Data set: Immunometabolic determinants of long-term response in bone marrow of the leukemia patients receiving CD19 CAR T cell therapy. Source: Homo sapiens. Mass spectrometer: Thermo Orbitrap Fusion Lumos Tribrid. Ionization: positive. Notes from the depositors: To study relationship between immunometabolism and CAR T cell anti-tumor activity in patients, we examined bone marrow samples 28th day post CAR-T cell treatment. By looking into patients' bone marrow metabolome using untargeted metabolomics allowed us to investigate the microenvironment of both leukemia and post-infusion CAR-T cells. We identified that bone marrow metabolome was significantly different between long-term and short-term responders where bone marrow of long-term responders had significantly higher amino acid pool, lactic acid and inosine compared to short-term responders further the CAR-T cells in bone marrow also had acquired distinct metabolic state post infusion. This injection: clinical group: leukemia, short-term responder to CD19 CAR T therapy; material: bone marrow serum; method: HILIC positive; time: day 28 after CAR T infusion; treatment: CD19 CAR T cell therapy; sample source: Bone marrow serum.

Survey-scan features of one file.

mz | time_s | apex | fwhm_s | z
84.0807 | 550 | 1.1e6 | 5 | -
98.0964 | 550 | 6.0e5 | 5 | -
191.0662 | 550 | 1.1e6 | 3 | -
130.0498 | 551 | 9.8e5 | 3 | 1
320.0830 | 551 | 6.5e5 | 3 | -
305.1457 | 551 | 4.6e5 | 2 | -
302.1349 | 551 | 3.8e5 | 3 | -
259.0925 | 551 | 2.0e5 | 2 | -
80.1310 | 551 | 9.2e5 | 8 | -
253.0796 | 551 | 2.5e5 | 3 | -
144.1019 | 551 | 1.7e5 | 7 | -
339.0792 | 552 | 9.6e5 | 3 | -
235.0926 | 552 | 7.2e5 | 3 | -
217.0820 | 552 | 3.5e5 | 2 | -
445.2519 | 552 | 2.4e5 | 3 | -
211.1166 | 552 | 2.3e5 | 3 | -
144.1132 | 552 | 4.4e5 | 4 | -
288.2535 | 552 | 2.3e5 | 16 | 1
226.1803 | 552 | 1.8e5 | 20 | -
80.1310 | 553 | 8.9e5 | 5 | -
744.3218 | 553 | 6.2e5 | 2 | 2
319.1250 | 553 | 4.6e5 | 2 | -
335.0740 | 553 | 3.2e5 | 2 | -
228.1960 | 553 | 2.7e5 | 35 | -
246.1449 | 554 | 1.1e6 | 2 | -
317.1820 | 554 | 1.0e6 | 2 | -
262.1035 | 554 | 4.1e5 | 4 | -
219.1340 | 554 | 2.1e5 | 3 | -
221.0769 | 554 | 8.6e5 | 2 | -
191.1390 | 554 | 7.6e5 | 4 | -
304.0398 | 554 | 3.4e5 | 3 | -
247.1402 | 554 | 2.1e5 | 2 | -
116.0705 | 555 | 1.9e6 | 2 | -
219.0829 | 555 | 6.3e5 | 3 | -
204.1342 | 555 | 1.6e5 | 4 | -
179.0903 | 555 | 5.1e5 | 3 | -
157.1084 | 555 | 2.4e5 | 3 | -
273.0871 | 555 | 1.8e5 | 2 | -
291.0599 | 555 | 1.8e5 | 3 | -
131.1291 | 555 | 1.6e5 | 3 | -
158.0924 | 556 | 1.5e6 | 4 | -
131.0892 | 556 | 5.7e5 | 4 | -
447.1979 | 556 | 5.4e5 | 2 | -
112.0869 | 556 | 4.3e5 | 5 | -
295.0684 | 556 | 4.0e5 | 3 | -
70.0650 | 556 | 3.1e5 | 4 | -
72.0807 | 556 | 3.1e5 | 6 | -
232.1293 | 556 | 2.7e5 | 3 | -
145.1085 | 556 | 2.6e5 | 5 | -
238.0381 | 556 | 2.5e5 | 2 | -
178.2897 | 556 | 1.9e5 | 13 | -
114.1025 | 556 | 1.9e5 | 4 | -
148.1079 | 556 | 1.7e5 | 3 | -
574.2938 | 557 | 1.7e6 | 2 | 1
129.1021 | 557 | 1.4e6 | 2 | 1
99.0915 | 557 | 7.5e5 | 3 | 1
124.0869 | 557 | 6.3e5 | 7 | -
205.1546 | 557 | 5.5e5 | 3 | -
106.0862 | 557 | 4.6e5 | 3 | -
419.1919 | 557 | 4.5e5 | 2 | -
289.1619 | 557 | 3.3e5 | 2 | -
112.0756 | 557 | 3.1e5 | 6 | -
303.1664 | 557 | 2.9e5 | 4 | -
263.0538 | 557 | 1.7e5 | 2 | -
391.1855 | 557 | 1.0e6 | 3 | -
169.0947 | 557 | 9.6e5 | 7 | 1
225.1234 | 557 | 9.0e5 | 2 | -
146.0925 | 557 | 4.8e5 | 5 | -
148.1098 | 557 | 4.4e5 | 2 | -
293.2185 | 557 | 3.3e5 | 2 | -
489.1528 | 558 | 1.0e6 | 4 | 1
267.0622 | 558 | 6.8e5 | 6 | -
115.0865 | 558 | 5.0e5 | 2 | -
365.0294 | 558 | 3.8e5 | 3 | -
100.0756 | 558 | 3.4e5 | 5 | -
174.0875 | 558 | 3.1e5 | 4 | -
587.1197 | 558 | 2.6e5 | 3 | -
162.1124 | 558 | 2.0e5 | 14 | -
191.0662 | 558 | 1.9e5 | 2 | -
82.0651 | 558 | 1.8e5 | 6 | -
133.0277 | 558 | 7.3e5 | 2 | -
85.0647 | 558 | 6.3e5 | 6 | -
118.0862 | 558 | 6.2e5 | 9 | -
245.0804 | 558 | 5.8e5 | 3 | -
343.0474 | 558 | 3.3e5 | 2 | -
360.0742 | 558 | 2.2e5 | 2 | -
111.0552 | 559 | 9.5e5 | 3 | -
117.0738 | 559 | 5.8e5 | 2 | -
475.1373 | 559 | 3.8e5 | 2 | -
242.6420 | 559 | 3.1e5 | 3 | -
128.0706 | 559 | 2.9e5 | 4 | -
277.1031 | 559 | 2.6e5 | 2 | -
125.1073 | 560 | 5.6e5 | 12 | -
377.1692 | 560 | 4.7e5 | 3 | -
312.0685 | 560 | 3.2e5 | 3 | -
285.1194 | 560 | 2.5e5 | 3 | -
253.0466 | 560 | 1.8e5 | 5 | -
363.1545 | 560 | 1.7e5 | 3 | -
70.0651 | 560 | 9.7e5 | 5 | -
147.1161 | 560 | 6.3e5 | 3 | -
147.1190 | 560 | 5.5e5 | 6 | -
175.1252 | 560 | 5.2e5 | 2 | -
175.1229 | 560 | 4.9e5 | 2 | -
279.2028 | 560 | 2.6e5 | 4 | -
130.0912 | 560 | 2.1e5 | 5 | -
175.1305 | 560 | 2.1e5 | 3 | -
130.0899 | 560 | 2.0e5 | 5 | -
147.1220 | 560 | 1.9e5 | 3 | -
134.0941 | 560 | 1.8e5 | 5 | -
197.1009 | 561 | 4.0e5 | 6 | -
147.1198 | 561 | 3.6e5 | 4 | -
175.1279 | 561 | 3.5e5 | 5 | -
97.0760 | 561 | 3.5e5 | 24 | -
375.2239 | 561 | 1.7e5 | 2 | -
255.0469 | 561 | 4.5e5 | 5 | -
155.0791 | 561 | 3.0e5 | 6 | -
85.0760 | 561 | 2.7e5 | 12 | -
271.1038 | 561 | 2.0e5 | 4 | -
142.9386 | 561 | 1.8e5 | 9 | -
289.0443 | 561 | 1.7e5 | 4 | -
191.0767 | 562 | 4.1e5 | 5 | 1
320.1090 | 562 | 2.8e5 | 2 | -
88.0757 | 562 | 2.6e5 | 24 | -
342.0909 | 562 | 2.0e5 | 2 | -
164.9205 | 562 | 1.8e5 | 5 | -
111.0553 | 562 | 7.3e5 | 5 | -
223.0749 | 563 | 2.2e5 | 3 | -
339.0791 | 563 | 2.0e5 | 4 | -
377.0560 | 564 | 1.3e6 | 2 | 1
104.9923 | 564 | 6.1e5 | 5 | -
139.9879 | 564 | 5.8e5 | 18 | -
106.0862 | 564 | 5.6e5 | 3 | -
124.0869 | 564 | 5.2e5 | 4 | -
298.1376 | 564 | 4.9e5 | 3 | -
178.0587 | 564 | 4.4e5 | 18 | -
184.0734 | 564 | 2.7e5 | 12 | -
249.0719 | 564 | 2.5e5 | 3 | -
399.0380 | 564 | 2.4e5 | 2 | -
177.0610 | 564 | 2.4e5 | 5 | -
326.1823 | 564 | 1.6e5 | 4 | -
232.1406 | 564 | 7.5e5 | 4 | 1
290.1463 | 564 | 2.5e5 | 4 | -
284.1220 | 564 | 1.9e5 | 3 | -
262.1400 | 565 | 6.2e5 | 4 | -
362.1308 | 565 | 3.8e5 | 2 | -
291.1301 | 565 | 3.0e5 | 2 | -
384.1127 | 565 | 2.0e5 | 2 | -
303.1777 | 565 | 1.7e5 | 3 | -
342.0165 | 565 | 9.2e5 | 5 | -
275.1715 | 565 | 6.2e5 | 4 | -
177.0328 | 565 | 1.7e5 | 3 | -
124.0869 | 566 | 6.0e5 | 2 | -
204.1343 | 566 | 2.5e5 | 4 | -
156.0841 | 566 | 1.8e5 | 10 | -
83.0603 | 566 | 7.7e5 | 18 | 1
163.1077 | 566 | 6.4e5 | 4 | -
118.0862 | 566 | 5.8e5 | 10 | -
363.9986 | 566 | 1.9e5 | 5 | -
234.1450 | 566 | 1.8e5 | 5 | -
279.1553 | 566 | 1.8e5 | 5 | -
284.9952 | 567 | 9.3e5 | 8 | 1
104.9923 | 568 | 6.3e5 | 4 | -
139.9879 | 568 | 6.0e5 | 2 | -
306.9771 | 568 | 2.6e5 | 11 | -
74.0964 | 569 | 7.8e5 | 14 | -
399.1448 | 569 | 2.3e5 | 7 | -
186.0986 | 569 | 2.0e5 | 7 | -
392.0559 | 570 | 1.3e6 | 2 | 1
414.0378 | 570 | 2.2e5 | 3 | -
471.0589 | 571 | 2.0e5 | 3 | -
202.0002 | 571 | 1.6e5 | 14 | -
449.0771 | 571 | 8.3e5 | 3 | 1
484.1164 | 572 | 8.1e5 | 2 | 1
83.0604 | 572 | 7.0e5 | 16 | -
506.0983 | 572 | 2.8e5 | 2 | -
122.0812 | 572 | 2.8e5 | 20 | -
175.0535 | 572 | 1.7e5 | 25 | -
104.9923 | 573 | 8.2e5 | 6 | -
106.0862 | 573 | 5.6e5 | 16 | -
124.0869 | 573 | 5.5e5 | 4 | -
118.0862 | 573 | 5.0e5 | 17 | -
250.1780 | 573 | 1.6e5 | 19 | -
139.9879 | 573 | 6.6e5 | 14 | -
309.1660 | 574 | 4.6e5 | 5 | 1
74.0964 | 574 | 7.5e5 | 18 | -
125.1073 | 574 | 6.7e5 | 23 | -
198.9512 | 574 | 1.8e5 | 15 | -
154.9774 | 575 | 6.8e5 | 53 | -
111.0553 | 575 | 4.5e5 | 6 | -
142.9481 | 575 | 2.7e5 | 7 | -
262.9817 | 575 | 2.6e5 | 14 | -
126.1365 | 575 | 1.3e6 | 31 | -
80.1310 | 575 | 8.4e5 | 42 | -
104.9923 | 575 | 8.3e5 | 5 | -
186.9954 | 576 | 3.3e5 | 14 | -
280.9544 | 576 | 2.8e5 | 14 | -
325.1608 | 577 | 7.2e5 | 4 | 1
196.0040 | 577 | 3.4e5 | 47 | -
347.1426 | 577 | 2.1e5 | 3 | -
180.9785 | 578 | 4.2e5 | 16 | -
